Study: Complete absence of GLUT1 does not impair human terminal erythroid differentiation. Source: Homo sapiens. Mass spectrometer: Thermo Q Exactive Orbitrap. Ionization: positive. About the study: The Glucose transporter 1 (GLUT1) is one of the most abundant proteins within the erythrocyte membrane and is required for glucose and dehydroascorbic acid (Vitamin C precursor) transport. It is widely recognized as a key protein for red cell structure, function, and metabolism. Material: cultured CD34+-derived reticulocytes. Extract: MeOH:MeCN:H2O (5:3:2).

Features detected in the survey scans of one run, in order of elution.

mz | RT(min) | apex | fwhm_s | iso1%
145.104 | 1.90 | 1.2e5 | 11 | -
296.256 | 1.90 | 9.0e4 | 1 | -
181.159 | 1.90 | 8.0e4 | 2 | -
207.124 | 1.90 | 8.0e4 | 2 | -
163.148 | 1.90 | 7.5e4 | 2 | -
227.164 | 1.90 | 6.7e4 | 2 | -
182.962 | 1.90 | 6.7e4 | 69 | -
165.127 | 1.90 | 6.6e4 | 2 | -
195.114 | 1.90 | 6.0e4 | 2 | -
353.229 | 1.90 | 5.8e4 | 2 | -
147.117 | 1.90 | 5.7e4 | 2 | -
209.154 | 1.90 | 5.1e4 | 8 | -
398.266 | 1.90 | 4.5e4 | 2 | -
526.313 | 1.90 | 3.3e4 | 10 | -
788.545 | 1.90 | 3.1e4 | 5 | -
241.180 | 1.90 | 2.3e4 | 3 | -
548.371 | 1.90 | 2.3e4 | 2 | -
264.268 | 1.90 | 2.2e4 | 13 | -
434.050 | 1.90 | 1.9e4 | 7 | -
208.169 | 1.91 | 2.2e5 | 2 | -
180.175 | 1.91 | 1.9e5 | 2 | -
223.988 | 1.91 | 1.5e5 | 13 | -
290.269 | 1.91 | 9.4e4 | 2 | -
367.269 | 1.91 | 6.7e4 | 2 | -
289.248 | 1.91 | 6.5e4 | 2 | -
282.146 | 1.91 | 5.4e4 | 2 | -
163.990 | 1.91 | 5.1e4 | 12 | -
389.250 | 1.91 | 4.8e4 | 2 | -
367.172 | 1.91 | 3.7e4 | 2 | -
622.407 | 1.91 | 3.5e4 | 2 | -
687.215 | 1.91 | 3.1e4 | 3 | -
337.116 | 1.91 | 2.8e4 | 2 | -
400.764 | 1.91 | 2.6e4 | 7 | -
383.274 | 1.91 | 2.5e4 | 10 | -
775.568 | 1.91 | 2.0e4 | 8 | -
191.143 | 1.91 | 2.0e4 | 3 | -
355.229 | 1.91 | 1.3e4 | 4 | -
387.274 | 1.91 | 2.0e5 | 2 | 22
151.112 | 1.91 | 1.6e5 | 2 | 9
405.284 | 1.91 | 1.6e5 | 2 | 24
369.263 | 1.91 | 6.5e4 | 2 | -
90.977 | 1.91 | 6.0e4 | 11 | -
422.311 | 1.91 | 5.4e4 | 2 | -
362.217 | 1.91 | 2.9e4 | 2 | -
235.169 | 1.91 | 2.7e4 | 16 | -
357.245 | 1.91 | 2.1e4 | 8 | -
528.307 | 1.91 | 2.0e4 | 2 | -
311.221 | 1.91 | 1.9e4 | 14 | -
99.014 | 1.91 | 1.8e4 | 5 | -
254.248 | 1.92 | 1.3e5 | 2 | -
368.279 | 1.92 | 1.2e5 | 1 | -
356.279 | 1.92 | 5.2e4 | 2 | -
200.996 | 1.92 | 2.6e4 | 10 | -
344.279 | 1.93 | 2.6e5 | 2 | 21
256.263 | 1.93 | 7.9e4 | 2 | -
102.037 | 1.93 | 4.3e4 | 10 | -
398.842 | 1.93 | 2.2e4 | 5 | -
245.211 | 1.93 | 1.9e4 | 3 | -
244.263 | 1.93 | 1.5e5 | 3 | 15
522.321 | 1.93 | 1.2e5 | 2 | -
376.224 | 1.93 | 7.3e4 | 2 | -
227.200 | 1.93 | 6.7e4 | 3 | -
353.280 | 1.93 | 4.1e4 | 2 | -
330.227 | 1.93 | 4.0e4 | 8 | -
375.261 | 1.93 | 3.1e4 | 2 | -
329.771 | 1.93 | 2.9e4 | 8 | -
140.089 | 1.93 | 2.8e4 | 6 | -
289.201 | 1.93 | 2.6e4 | 8 | -
375.155 | 1.93 | 2.6e4 | 2 | -
90.009 | 1.93 | 2.5e4 | 2 | -
215.164 | 1.93 | 2.4e4 | 5 | -
309.168 | 1.93 | 2.2e4 | 3 | -
281.174 | 1.93 | 1.9e4 | 5 | -
350.293 | 1.93 | 1.4e4 | 5 | -
536.336 | 1.94 | 1.7e5 | 2 | 39
240.232 | 1.94 | 6.6e4 | 2 | -
552.331 | 1.94 | 6.0e4 | 2 | -
187.130 | 1.94 | 5.9e4 | 7 | -
127.094 | 1.94 | 3.1e4 | 9 | -
237.147 | 1.94 | 2.6e4 | 13 | -
136.076 | 1.94 | 2.5e4 | 2 | -
610.334 | 1.94 | 2.2e4 | 10 | -
298.274 | 1.95 | 2.6e5 | 2 | 22
299.305 | 1.95 | 1.9e5 | 2 | -
236.162 | 1.95 | 1.5e5 | 2 | -
280.263 | 1.95 | 1.2e5 | 2 | -
365.277 | 1.95 | 1.0e5 | 2 | -
197.153 | 1.95 | 7.8e4 | 5 | -
179.143 | 1.95 | 6.8e4 | 3 | -
191.104 | 1.95 | 5.3e4 | 2 | -
258.206 | 1.95 | 5.0e4 | 2 | -
285.290 | 1.95 | 4.8e4 | 2 | -
133.101 | 1.95 | 4.5e4 | 5 | -
394.295 | 1.95 | 4.3e4 | 2 | -
624.350 | 1.95 | 4.2e4 | 12 | -
240.195 | 1.95 | 4.1e4 | 2 | -
161.132 | 1.95 | 4.0e4 | 3 | -
81.045 | 1.95 | 2.9e4 | 12 | -
601.334 | 1.95 | 1.9e4 | 5 | -
272.258 | 1.95 | 2.0e5 | 2 | -
675.543 | 1.95 | 1.7e5 | 12 | 43
370.295 | 1.95 | 1.6e5 | 2 | 25
343.285 | 1.95 | 1.5e5 | 9 | 47
144.138 | 1.95 | 7.8e4 | 2 | -
286.274 | 1.95 | 5.8e4 | 2 | -
236.237 | 1.95 | 5.7e4 | 2 | -
329.270 | 1.95 | 5.5e4 | 9 | -
374.206 | 1.95 | 4.3e4 | 2 | -
442.337 | 1.95 | 4.2e4 | 2 | -
774.565 | 1.95 | 3.6e4 | 10 | -
530.324 | 1.95 | 3.6e4 | 3 | -
398.340 | 1.95 | 3.3e4 | 7 | -
268.263 | 1.95 | 3.1e4 | 2 | -
205.017 | 1.95 | 2.5e4 | 12 | -
345.144 | 1.95 | 2.5e4 | 3 | -
209.117 | 1.95 | 2.3e4 | 9 | -
406.748 | 1.95 | 2.3e4 | 7 | -
141.127 | 1.95 | 2.1e4 | 6 | -
583.323 | 1.95 | 1.8e4 | 5 | -
418.747 | 1.95 | 1.7e4 | 5 | -
934.638 | 1.95 | 1.6e4 | 4 | -
325.321 | 1.96 | 1.4e5 | 1 | -
195.138 | 1.96 | 7.4e4 | 7 | -
320.294 | 1.96 | 6.0e4 | 3 | -
742.525 | 1.96 | 5.9e4 | 2 | -
277.216 | 1.96 | 5.4e4 | 2 | -
532.337 | 1.96 | 5.1e4 | 6 | -
311.305 | 1.96 | 3.5e4 | 2 | -
837.603 | 1.96 | 3.1e4 | 7 | -
375.211 | 1.96 | 2.6e4 | 2 | -
235.131 | 1.96 | 2.4e4 | 3 | -
225.185 | 1.96 | 2.3e4 | 12 | -
443.393 | 1.96 | 1.9e4 | 5 | -
119.086 | 1.96 | 1.4e4 | 4 | -
267.268 | 1.96 | 1.4e4 | 4 | -
251.200 | 1.96 | 1.0e4 | 3 | -
301.183 | 1.97 | 1.1e5 | 2 | -
299.061 | 1.97 | 8.9e4 | 2 | -
396.310 | 1.97 | 7.4e4 | 2 | -
299.110 | 1.97 | 6.9e4 | 2 | -
387.273 | 1.97 | 6.5e4 | 3 | -
185.117 | 1.97 | 3.8e4 | 2 | -
282.050 | 1.97 | 2.6e4 | 2 | -
346.310 | 1.97 | 2.2e4 | 5 | -
367.295 | 1.97 | 2.1e4 | 2 | -
313.321 | 1.98 | 2.7e5 | 2 | 18
219.101 | 1.98 | 1.6e5 | 2 | -
281.051 | 1.98 | 1.3e5 | 2 | -
405.284 | 1.98 | 1.2e5 | 2 | -
344.316 | 1.98 | 4.6e4 | 1 | -
339.054 | 1.98 | 3.8e4 | 2 | -
270.315 | 1.98 | 3.3e4 | 2 | -
367.336 | 1.98 | 3.1e4 | 7 | -
338.260 | 1.98 | 2.5e4 | 2 | -
389.277 | 1.98 | 2.0e4 | 2 | -
121.966 | 1.98 | 1.3e4 | 4 | -
422.326 | 1.98 | 5.5e4 | 2 | -
233.115 | 1.98 | 5.2e4 | 2 | -
240.268 | 1.98 | 3.4e4 | 2 | -
103.076 | 1.98 | 2.4e4 | 2 | -
787.664 | 1.98 | 1.7e4 | 9 | -
284.294 | 1.99 | 1.7e5 | 2 | 20
254.211 | 1.99 | 8.0e4 | 2 | -
684.163 | 1.99 | 7.9e4 | 4 | 38
91.055 | 1.99 | 7.1e4 | 1 | -
272.222 | 1.99 | 5.8e4 | 2 | -
615.184 | 1.99 | 4.5e4 | 4 | -
342.278 | 1.99 | 4.0e4 | 6 | 46
151.148 | 1.99 | 3.5e4 | 3 | -
163.075 | 1.99 | 3.2e4 | 2 | -
155.143 | 1.99 | 2.4e4 | 9 | -
670.182 | 1.99 | 2.3e4 | 3 | -
816.576 | 1.99 | 2.0e4 | 11 | -
229.180 | 1.99 | 1.9e4 | 2 | -
269.211 | 1.99 | 1.7e4 | 3 | -
241.216 | 1.99 | 1.4e4 | 2 | -
702.212 | 1.99 | 1.4e4 | 4 | -
193.159 | 2.00 | 2.7e5 | 2 | 12
211.169 | 2.00 | 2.7e5 | 2 | 15
175.148 | 2.00 | 1.8e5 | 2 | 17
373.273 | 2.00 | 1.6e5 | 2 | 29
366.263 | 2.00 | 1.5e5 | 2 | -
426.321 | 2.00 | 1.2e5 | 2 | -
355.262 | 2.00 | 1.0e5 | 2 | -
256.263 | 2.00 | 9.1e4 | 2 | -
273.253 | 2.00 | 6.3e4 | 2 | -
69.071 | 2.00 | 5.3e4 | 2 | -
388.245 | 2.00 | 4.3e4 | 2 | -
194.081 | 2.00 | 3.9e4 | 2 | -
73.029 | 2.00 | 3.2e4 | 2 | -
266.151 | 2.00 | 3.2e4 | 2 | -
448.341 | 2.00 | 1.7e5 | 2 | -
262.253 | 2.00 | 1.2e5 | 2 | 18
191.128 | 2.00 | 8.8e4 | 2 | -
422.203 | 2.00 | 2.9e4 | 2 | -
354.263 | 2.00 | 2.3e4 | 2 | -
400.222 | 2.01 | 1.8e5 | 2 | 16
255.159 | 2.01 | 1.2e5 | 2 | -
263.056 | 2.01 | 1.1e5 | 2 | -
614.180 | 2.01 | 1.1e5 | 3 | -
